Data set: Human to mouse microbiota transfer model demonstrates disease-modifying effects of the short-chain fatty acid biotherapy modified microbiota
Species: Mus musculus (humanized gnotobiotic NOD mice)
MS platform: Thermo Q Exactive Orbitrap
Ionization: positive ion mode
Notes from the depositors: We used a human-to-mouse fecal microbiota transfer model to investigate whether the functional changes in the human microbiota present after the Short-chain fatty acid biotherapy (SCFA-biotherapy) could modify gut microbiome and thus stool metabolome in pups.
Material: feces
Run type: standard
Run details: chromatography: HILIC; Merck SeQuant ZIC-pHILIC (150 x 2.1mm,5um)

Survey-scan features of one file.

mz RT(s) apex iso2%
278.2693 222 5.1e5 -
208.2065 222 4.9e5 -
237.1855 222 4.6e5 -
191.0708 222 4.3e5 -
263.1494 222 1.6e7 -
209.1905 222 8.9e6 -
281.2675 222 4.6e5 -
247.2272 223 1.5e7 2
264.2537 223 1.0e7 -
280.1760 223 8.8e6 -
279.1021 223 6.9e6 3
149.0237 223 4.9e6 -
291.2171 223 3.6e6 -
177.0551 223 3.6e6 -
308.2436 223 3.5e6 -
333.1352 223 3.1e6 -
276.2175 223 3.0e6 -
288.2538 223 2.0e6 -
404.2075 223 8.9e5 -
256.2273 223 7.4e5 -
278.2483 223 6.9e5 -
107.0703 223 6.3e5 -
249.1701 223 5.8e5 -
265.1555 223 5.3e5 -
159.0656 223 5.1e5 -
253.1802 223 5.0e5 -
95.0856 223 4.5e5 -
319.0946 224 1.8e6 -
387.1806 224 1.5e6 -
261.2428 224 5.2e5 -
249.2062 224 4.7e5 -
259.1910 224 4.2e5 -
265.1073 225 9.8e5 -
244.2276 226 4.6e6 -
109.1014 226 1.0e6 -
233.1753 226 9.1e5 -
107.0857 226 5.0e5 -
254.2114 226 4.6e5 -
277.2187 226 4.6e5 -
191.1800 227 6.5e6 -
105.0334 227 1.7e6 -
118.0653 227 7.9e5 -
121.1014 227 6.2e5 -
255.1595 227 4.9e5 -
154.1310 227 4.7e5 -
226.2167 227 4.7e5 -
317.2151 228 6.7e5 -
272.1860 228 5.9e5 -
251.1069 228 5.3e5 -
133.1014 229 4.8e5 -
151.1485 230 1.0e6 -
183.0787 230 9.6e5 -
234.1340 230 4.6e5 -
316.2123 231 3.5e6 -
225.1127 231 2.2e6 -
151.1120 231 7.3e5 -
200.2015 232 1.3e6 -
193.1592 232 9.0e5 -
163.0758 232 7.9e5 -
231.1233 232 5.9e5 -
149.1328 232 5.2e5 -
181.0864 233 1.4e6 -
240.1229 233 6.7e5 -
223.0970 234 3.1e7 1
113.0599 234 6.1e6 -
158.1543 234 2.3e6 -
250.1783 234 9.4e5 -
198.1858 234 6.8e5 -
228.1962 235 2.4e7 1
139.0756 235 1.9e6 -
239.1280 235 9.3e5 -
211.1700 235 9.0e5 -
309.2276 235 5.2e5 -
175.0969 236 5.1e5 -
268.2123 237 9.0e5 -
269.1000 237 2.2e6 -
229.1424 237 8.2e5 -
207.1920 237 6.7e5 -
202.1809 237 5.4e5 -
175.1486 237 5.0e5 -
207.1327 237 4.4e5 -
224.1861 238 5.9e7 1
169.1227 238 5.3e5 -
242.2119 238 4.8e5 -
186.1859 238 4.2e5 -
207.1595 239 1.2e8 1
151.0969 239 8.4e6 4
241.1076 239 4.4e6 -
214.1807 239 2.3e6 -
89.0597 239 1.6e6 -
174.1129 239 5.6e5 -
130.0866 239 5.0e5 -
263.0898 239 4.5e5 -
142.1229 239 4.2e5 -
133.0862 240 3.0e6 -
145.1226 240 1.9e6 -
169.0864 240 1.3e6 -
101.0961 240 4.5e5 -
200.1651 241 2.1e6 -
172.1700 241 1.9e6 -
